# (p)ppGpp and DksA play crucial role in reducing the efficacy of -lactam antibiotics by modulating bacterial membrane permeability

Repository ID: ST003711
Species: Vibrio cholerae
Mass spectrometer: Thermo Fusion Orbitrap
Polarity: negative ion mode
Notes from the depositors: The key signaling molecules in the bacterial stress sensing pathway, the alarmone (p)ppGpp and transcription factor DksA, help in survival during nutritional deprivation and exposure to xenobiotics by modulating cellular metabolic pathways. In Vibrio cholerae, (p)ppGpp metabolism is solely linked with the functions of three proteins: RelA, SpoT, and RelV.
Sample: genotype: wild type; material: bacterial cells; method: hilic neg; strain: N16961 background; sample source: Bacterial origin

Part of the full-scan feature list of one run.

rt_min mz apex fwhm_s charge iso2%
7.91 312.843 8.0e3 25 - -
7.91 436.862 6.6e3 48 - -
7.91 396.909 5.7e3 53 - -
7.91 382.886 4.9e3 32 - -
7.94 89.024 5.3e4 30 - -
7.94 118.918 9.1e3 82 - -
7.94 494.886 5.7e3 37 - -
7.97 134.894 4.7e4 12 - -
7.97 352.862 2.7e4 333 - -
7.97 254.885 2.6e4 277 - -
7.97 318.864 8.1e3 82 - -
7.97 290.861 7.9e3 64 - -
7.97 508.798 6.6e3 48 - -
7.97 372.864 6.3e3 50 - -
7.97 588.808 5.8e3 58 - -
7.97 276.950 5.6e3 43 - -
8.00 236.919 2.3e4 90 - -
8.00 280.927 7.5e3 35 - -
8.00 378.886 6.8e3 129 - -
8.00 112.040 5.5e3 51 - -
8.00 85.029 5.4e3 39 - -
8.03 115.040 4.0e4 11 - -
8.03 416.841 6.5e3 73 - -
8.03 123.009 5.9e3 41 - -
8.03 130.957 5.6e3 85 - -
8.03 177.092 5.5e3 266 - -
8.03 286.807 5.4e3 28 - -
8.03 123.020 5.1e3 71 - -
8.06 426.794 1.0e4 89 - -
8.06 532.842 9.0e3 48 - -
8.08 157.123 3.5e4 200 - -
8.08 194.947 1.7e4 156 - -
8.08 270.916 1.3e4 432 - -
8.08 230.840 9.8e3 136 - -
8.08 412.883 9.2e3 97 - -
8.08 145.050 6.4e3 726 - -
8.08 608.772 5.3e3 32 - -
8.08 136.991 5.1e3 62 - -
8.11 450.839 1.4e4 358 - -
8.11 143.915 8.1e3 83 - -
8.11 388.838 7.8e3 87 - -
8.11 630.819 6.9e3 53 - -
8.11 120.057 6.7e3 411 - -
8.11 220.793 6.3e3 193 - -
8.11 378.904 5.0e3 69 - -
8.14 178.840 1.3e4 124 - -
8.14 490.915 7.8e3 202 - -
8.14 213.150 5.8e3 44 - -
8.14 224.790 5.8e3 76 - -
8.17 89.024 4.8e4 14 - -
8.17 354.859 1.2e4 319 - -
8.17 272.913 6.3e3 53 - -
8.17 654.864 6.3e3 62 - -
8.17 606.776 6.0e3 50 - -
8.20 180.840 1.1e4 25 - -
8.20 269.249 7.0e3 236 - -
8.20 486.816 6.6e3 92 - -
8.20 173.551 5.8e3 19 - -
8.20 134.944 5.2e3 34 - -
8.23 162.940 6.9e3 264 - -
8.23 392.797 6.4e3 101 - -
8.26 115.040 4.0e4 12 - -
8.26 448.847 5.0e3 27 - -
8.29 432.873 7.3e3 332 - -
8.29 572.777 6.1e3 58 - -
8.29 279.233 5.9e3 142 - -
8.29 488.813 5.0e3 34 - -
8.32 330.815 1.0e4 252 - -
8.32 468.868 5.4e3 128 - -
8.32 157.052 5.0e3 44 - -
8.35 328.817 1.2e4 197 - -
8.35 161.045 1.0e4 367 - -
8.35 452.837 8.4e3 159 - -
8.35 88.004 7.4e3 277 - -
8.35 111.009 6.7e3 119 - -
8.35 568.819 5.7e3 44 - -
8.35 426.852 5.5e3 67 - -
8.38 404.747 5.1e3 71 - -
8.41 408.828 1.0e4 101 - -
8.41 572.860 9.2e3 25 - -
8.41 622.749 6.1e3 18 - -
8.41 387.275 5.1e3 151 - -
8.44 670.838 5.4e3 71 - -
8.44 221.067 5.3e3 34 - -
8.47 246.872 6.4e3 106 - -
8.47 213.186 6.1e3 58 - -
8.47 384.784 5.8e3 140 - -
8.50 98.967 5.0e4 85 - -
8.50 115.040 4.3e4 32 - -
8.50 129.056 4.2e4 69 - -
8.50 115.076 3.2e4 615 - -
8.50 375.248 9.6e3 71 - -
8.50 221.028 6.7e3 7 - -
8.50 420.251 6.6e3 126 - -
8.50 183.103 6.5e3 177 - -
8.50 172.899 5.5e3 83 - -
8.50 306.770 5.4e3 66 - -
8.53 243.075 3.2e4 12 - -
8.53 227.101 2.0e4 11 - -
8.53 219.031 1.8e4 14 - -
8.53 88.040 1.5e4 305 - -
8.53 151.040 7.8e3 57 - -
8.53 417.322 6.3e3 103 - -
8.53 245.055 5.6e3 7 - -
8.53 584.793 5.3e3 58 - -
8.56 203.057 1.5e4 11 - -
8.56 246.050 9.2e3 12 - -
8.56 230.076 6.5e3 12 - -
8.56 410.826 5.2e3 105 - -
8.59 144.111 3.8e4 28 - -
8.59 170.902 1.2e4 122 - -
8.59 330.880 1.1e4 195 - -
8.62 134.047 4.3e4 25 - -
8.62 143.071 4.0e4 53 - -
8.62 131.082 1.8e4 25 - -
8.62 442.826 7.0e3 105 - -
8.65 247.037 5.9e3 9 - -
8.65 382.886 5.0e3 51 - -
8.68 165.041 8.7e3 243 - -
8.68 194.906 7.4e3 89 - -
8.68 271.082 6.5e3 14 - -
8.70 180.840 1.0e4 37 - -
8.70 404.812 6.9e3 67 - -
8.70 312.849 6.8e3 87 - -
8.70 213.150 5.0e3 32 - -
8.73 123.056 7.2e3 287 - -
8.76 129.019 6.2e3 144 - -
8.76 622.749 5.7e3 32 - -
8.79 344.849 8.9e3 198 - -
8.82 101.024 5.1e4 83 - -
8.85 151.051 5.7e3 90 - -
8.85 526.834 4.9e3 41 - -
8.88 144.111 4.1e4 112 - -
8.88 123.028 5.5e3 172 - -
8.91 134.944 6.9e3 43 - -
8.91 432.815 6.8e3 50 - -
8.91 167.071 5.1e3 12 - -
8.94 106.041 3.9e4 333 - -
8.94 648.791 5.9e3 83 - -
8.94 213.186 5.7e3 181 - -
8.94 155.046 5.4e3 21 - -
8.97 115.040 4.2e4 11 - -
9.00 134.047 4.2e4 18 - -
9.00 502.790 5.5e3 129 - -
9.00 230.924 5.5e3 82 - -
9.03 368.893 1.4e4 700 - -
9.03 310.851 1.3e4 213 - -
9.06 180.840 1.0e4 12 - -
9.06 352.997 5.0e3 62 - -
9.09 134.894 4.8e4 14 - -
9.09 176.843 2.0e4 230 - -
9.09 444.823 6.4e3 143 - -
9.09 254.891 5.7e3 480 - -
9.12 87.045 6.6e3 147 - -
9.12 320.747 5.0e3 90 - -
9.15 78.919 6.3e3 312 - -
9.15 178.062 5.2e3 34 - -
9.15 640.720 5.0e3 43 - -
9.18 127.001 4.5e4 12 - -
9.21 129.056 4.3e4 60 - -
9.21 178.843 1.7e4 214 - -
9.21 205.160 7.2e3 179 - -
9.21 127.040 6.7e3 117 - -
9.24 180.840 1.1e4 60 - -
9.24 265.148 6.2e3 184 - -
9.24 236.971 5.8e3 97 - -
9.24 157.052 5.2e3 30 - -
9.27 548.816 1.2e4 87 - -
9.27 210.932 5.9e3 110 - -
9.27 630.820 5.5e3 156 - -
9.27 248.869 5.2e3 211 - -
9.30 115.040 4.4e4 18 - -
9.30 134.047 3.9e4 18 - -
9.30 408.771 6.7e3 67 - -
9.30 215.033 5.8e3 159 - -
9.32 83.025 4.6e4 117 - -
9.32 185.155 6.7e3 94 - -
9.32 123.009 5.1e3 48 - -
9.35 428.857 7.2e3 112 - -
9.35 306.835 6.7e3 163 - -
9.35 173.118 5.0e3 268 - -
9.38 101.024 5.1e4 42 - -
9.38 115.040 4.1e4 9 - -
9.44 141.092 5.6e3 126 - -
9.44 670.838 5.3e3 23 - -
9.44 224.790 5.1e3 14 - -
9.47 232.837 7.6e3 140 - -
9.47 506.805 6.7e3 147 - -
9.47 482.761 5.5e3 57 - -
9.50 83.025 4.3e4 18 - -
9.53 165.019 2.4e4 746 - -
9.56 236.861 1.1e4 117 - -
9.59 134.047 3.8e4 11 - -
9.59 187.010 4.9e3 57 - -
9.62 169.875 7.3e3 163 - -
9.62 624.746 5.7e3 105 - -
9.65 662.767 4.9e3 76 - -
9.68 161.945 5.8e3 308 - -
9.71 134.894 4.6e4 39 - -
9.71 158.970 3.4e4 126 - -
